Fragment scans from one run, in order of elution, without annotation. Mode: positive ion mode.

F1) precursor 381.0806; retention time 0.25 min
[94.9302,13]
[112.8968,6]
[114.8937,16]
[139.9162,4]
[150.9225,5]
[202.8888,3]
[203.0527,100]
[206.8867,12]
[210.9440,3]
[214.8486,4]
[217.0180,3]
[232.9252,3]
[248.8975,30]
[381.0822,3]

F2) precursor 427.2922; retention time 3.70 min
[72.0825,12]
[86.0976,14]
[116.0721,26]
[161.0949,2]
[171.1488,3]
[185.1649,100]
[186.1704,8]
[199.1141,4]
[213.1603,57]
[214.1641,6]
[215.1381,14]
[217.1213,2]
[245.1194,4]
[249.0773,3]
[263.1236,4]
[266.0834,11]
[267.0772,3]
[398.0885,4]

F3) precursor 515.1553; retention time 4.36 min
[142.0791,3]
[157.1001,5]
[159.0834,2]
[167.0852,14]
[168.0900,2]
[169.1009,3]
[171.0806,4]
[183.0803,3]
[185.0952,14]
[186.0987,3]
[195.0809,66]
[196.0864,24]
[197.0934,6]
[212.0843,3]
[213.0914,16]
[214.0959,5]
[223.0758,100]
[224.0793,17]
[227.1077,14]
[228.1094,3]
[241.0853,13]
[242.0885,3]
[255.1024,45]
[256.1068,12]
[285.0770,4]
[333.0644,2]

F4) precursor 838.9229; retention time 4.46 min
[70.0675,7]
[106.0516,6]
[120.0819,12]
[173.0912,6]
[181.0975,5]
[201.0865,15]
[203.1042,100]
[205.1085,5]
[209.0957,9]
[247.1452,7]
[277.1155,6]
[300.1517,22]
[301.1685,5]
[413.2462,15]
[529.2579,5]
[574.2541,6]
[670.3807,5]

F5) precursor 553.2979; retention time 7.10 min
[377.2679,12]
[378.2711,5]
[419.2843,5]
[513.2074,4]
[553.2975,100]

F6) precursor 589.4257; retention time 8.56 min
[558.0150,5]
[587.5477,20]
[589.4292,100]

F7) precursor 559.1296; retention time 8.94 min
[223.0658,9]
[224.0621,6]
[227.0375,6]
[299.0590,5]
[357.0657,14]
[358.0705,7]
[559.1314,100]

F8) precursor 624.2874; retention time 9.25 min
[393.9707,2]
[455.9874,2]
[475.9937,3]
[477.9893,4]
[540.0061,11]
[558.0153,4]
[622.0281,100]

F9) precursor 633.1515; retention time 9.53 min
[137.0611,4]
[223.0627,14]
[224.0650,7]
[225.0415,5]
[226.0450,4]
[227.0427,5]
[268.0024,4]
[277.1801,5]
[281.0529,5]
[285.0110,5]
[287.0079,6]
[301.0569,6]
[355.0698,7]
[356.0684,8]
[357.0701,21]
[358.0682,11]
[361.0314,6]
[373.1024,5]
[559.2499,4]
[633.1495,100]

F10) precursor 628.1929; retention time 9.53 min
[149.0452,10]
[207.0323,14]
[223.0640,45]
[224.0634,10]
[225.0461,12]
[226.0420,6]
[266.9939,14]
[281.0520,22]
[285.0100,23]
[286.0172,7]
[287.0016,5]
[297.0802,6]
[299.0619,34]
[300.0701,9]
[301.0658,10]
[341.0173,12]
[355.0702,100]
[356.0701,32]
[357.0675,17]
[359.0266,11]
[360.0222,5]
[371.1012,14]
[372.1043,10]
[373.0896,5]
[429.0832,6]
[625.0295,8]

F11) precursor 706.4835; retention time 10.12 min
[133.0868,5]
[203.0545,7]
[706.4850,100]

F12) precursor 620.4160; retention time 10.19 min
[204.9738,3]
[269.9366,4]
[274.9355,3]
[287.9460,3]
[289.9432,6]
[290.9283,4]
[291.9359,6]
[292.9257,2]
[329.9600,3]
[331.9557,8]
[333.9482,5]
[336.9545,2]
[349.9622,3]
[351.9623,6]
[353.9578,3]
[373.9717,2]
[391.9801,2]
[393.9715,20]
[395.9677,4]
[411.9808,3]
[413.9780,16]
[415.9709,14]
[416.9568,3]
[455.9876,21]
[457.9804,6]
[475.9950,20]
[477.9890,36]
[478.9952,4]
[494.0061,4]
[540.0068,100]
[541.0062,10]
[558.0166,35]
[559.0185,4]
[602.0337,2]
[620.4139,11]

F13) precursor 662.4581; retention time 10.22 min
[605.4031,6]
[662.4586,100]

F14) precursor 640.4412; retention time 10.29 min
[133.0854,7]
[203.0552,9]
[284.8207,6]
[640.4417,100]

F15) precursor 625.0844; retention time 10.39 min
[393.9711,2]
[455.9880,3]
[475.9935,3]
[477.9892,5]
[540.0055,11]
[558.0166,5]
[622.0291,100]
[623.0322,19]

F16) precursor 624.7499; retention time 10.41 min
[393.9706,3]
[455.9867,2]
[475.9948,2]
[477.9906,4]
[540.0054,11]
[558.0182,4]
[622.0287,100]
[623.0317,17]

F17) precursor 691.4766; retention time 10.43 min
[190.9009,21]
[191.9049,5]
[595.4766,5]
[688.1191,35]
[688.4539,70]
[688.7127,5]
[688.7872,42]
[689.1146,27]
[689.4570,9]
[691.4781,100]

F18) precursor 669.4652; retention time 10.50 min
[284.8144,13]
[300.2917,5]
[575.5093,8]
[610.0671,5]
[669.4630,100]

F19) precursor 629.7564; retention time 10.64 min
[190.9062,15]
[626.4344,9]
[629.7519,100]

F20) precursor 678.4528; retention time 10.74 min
[675.4628,8]
[676.4729,100]
[678.4525,75]

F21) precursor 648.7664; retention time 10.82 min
[648.7673,100]
[649.1000,70]

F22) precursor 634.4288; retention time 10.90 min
[284.8153,8]
[585.5306,6]
[631.3951,9]
[631.6523,5]
[631.9086,8]
[632.4479,55]
[634.4258,100]

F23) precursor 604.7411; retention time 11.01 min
[601.5248,9]
[604.7407,100]

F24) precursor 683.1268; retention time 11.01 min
[107.9668,6]
[180.8720,7]
[683.1239,100]

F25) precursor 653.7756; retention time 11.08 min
[653.4380,100]
[653.7744,96]
[654.1082,53]

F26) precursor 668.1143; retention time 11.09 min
[80.9498,5]
[162.9092,4]
[284.8154,4]
[668.1128,100]

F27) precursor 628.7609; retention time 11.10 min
[80.9491,9]
[184.8910,5]
[628.7581,100]

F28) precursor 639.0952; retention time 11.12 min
[107.9657,5]
[284.8164,5]
[639.0956,100]

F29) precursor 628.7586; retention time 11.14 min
[625.4207,5]
[626.4166,5]
[628.7590,100]

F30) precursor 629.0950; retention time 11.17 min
[389.2492,5]
[438.2857,5]
[629.0951,100]

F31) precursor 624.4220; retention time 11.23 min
[393.9725,2]
[455.9866,3]
[477.9919,4]
[540.0062,10]
[558.0189,4]
[622.0283,100]
[624.4215,6]

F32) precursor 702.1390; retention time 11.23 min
[203.0548,8]
[573.4865,16]
[574.4951,7]
[698.9536,7]
[702.1368,100]

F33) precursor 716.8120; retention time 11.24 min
[148.9946,13]
[198.8602,9]
[573.4860,11]
[595.4708,10]
[713.0003,8]
[713.5032,28]
[713.9916,13]
[716.8123,100]

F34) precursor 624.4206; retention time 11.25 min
[455.9873,3]
[477.9912,5]
[540.0068,12]
[558.0152,4]
[622.0283,100]
[624.4184,5]

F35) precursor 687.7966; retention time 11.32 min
[686.4473,6]
[687.4613,69]
[687.7957,100]
[688.1268,64]

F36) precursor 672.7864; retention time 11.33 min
[648.0870,6]
[648.4344,6]
[672.7874,100]

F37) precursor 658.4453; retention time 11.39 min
[657.4385,5]
[658.1098,89]
[658.4449,100]
[658.7809,61]

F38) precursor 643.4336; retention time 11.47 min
[80.9492,7]
[138.9070,6]
[587.5468,8]
[640.4150,7]
[643.4358,100]

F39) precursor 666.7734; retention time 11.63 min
[80.9487,9]
[136.0605,11]
[621.4193,9]
[648.4442,8]
[651.4392,16]
[663.1179,25]
[663.4540,36]
[663.7839,35]
[664.1223,9]
[664.1792,9]
[664.4302,11]
[666.7719,100]

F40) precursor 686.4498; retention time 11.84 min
[226.9516,5]
[670.7775,5]
[682.7869,4]
[683.4411,5]
[686.4514,100]

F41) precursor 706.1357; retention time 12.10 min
[216.9237,17]
[226.9510,14]
[690.4695,5]
[690.7963,5]
[704.2112,9]
[704.5083,7]
[706.1430,100]

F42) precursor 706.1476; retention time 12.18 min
[90.9781,5]
[158.9598,6]
[216.9243,6]
[226.9557,4]
[690.8104,3]
[706.1481,100]

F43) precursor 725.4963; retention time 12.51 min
[148.9976,10]
[216.9224,12]
[438.2891,5]
[725.4948,100]

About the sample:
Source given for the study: Homo sapiens
Mass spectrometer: maXis II
Food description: organic green curly baby romaine from mix
Material: green curly baby romaine
Dataset: Foodomics - Workshop Dataset
